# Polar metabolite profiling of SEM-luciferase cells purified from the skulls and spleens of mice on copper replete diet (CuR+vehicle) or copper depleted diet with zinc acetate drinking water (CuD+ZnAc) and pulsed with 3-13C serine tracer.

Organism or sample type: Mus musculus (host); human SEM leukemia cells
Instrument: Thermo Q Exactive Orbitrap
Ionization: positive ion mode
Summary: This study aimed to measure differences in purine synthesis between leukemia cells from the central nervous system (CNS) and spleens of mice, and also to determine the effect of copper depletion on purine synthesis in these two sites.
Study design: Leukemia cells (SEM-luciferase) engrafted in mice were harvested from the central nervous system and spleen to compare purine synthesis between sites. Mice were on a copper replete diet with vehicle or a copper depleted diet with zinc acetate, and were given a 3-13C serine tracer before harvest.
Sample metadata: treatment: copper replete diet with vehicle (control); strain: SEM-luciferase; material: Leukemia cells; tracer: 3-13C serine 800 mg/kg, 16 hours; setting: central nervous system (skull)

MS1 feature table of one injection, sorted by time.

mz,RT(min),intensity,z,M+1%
152.070,2.40,3.0e5,-,-
112.075,2.40,2.7e5,-,-
438.195,2.40,2.2e5,-,-
506.224,2.40,2.2e5,-,-
294.044,2.40,1.9e5,-,-
212.147,2.42,8.7e5,-,-
355.323,2.42,1.9e5,-,-
190.097,2.44,5.7e5,-,-
650.434,2.44,1.8e5,-,-
246.237,2.46,5.6e5,-,-
514.898,2.46,5.3e5,-,-
530.871,2.46,2.6e5,-,-
426.346,2.46,2.4e5,-,-
470.940,2.46,2.4e5,-,-
227.172,2.46,2.2e5,-,-
411.355,2.46,2.1e5,-,-
816.615,2.46,1.9e5,-,-
358.351,2.48,3.8e5,-,-
133.085,2.48,2.8e5,-,-
533.354,2.48,2.1e5,-,-
475.045,2.50,5.3e5,-,-
124.075,2.50,3.8e5,-,-
233.181,2.50,2.6e5,-,-
72.080,2.50,2.4e5,-,-
182.092,2.50,2.2e5,-,-
152.106,2.50,2.2e5,-,-
429.264,2.50,2.1e5,-,-
254.205,2.50,2.1e5,-,-
316.198,2.50,2.0e5,-,-
90.066,2.50,1.7e5,-,-
124.111,2.50,1.7e5,-,-
138.054,2.50,1.4e5,-,-
170.117,2.52,8.2e5,-,-
103.086,2.52,4.7e5,-,-
176.139,2.52,3.5e5,-,-
104.070,2.52,3.2e5,-,-
298.174,2.52,3.1e5,-,-
675.643,2.52,2.5e5,-,-
461.181,2.52,2.4e5,-,-
163.147,2.52,2.4e5,-,-
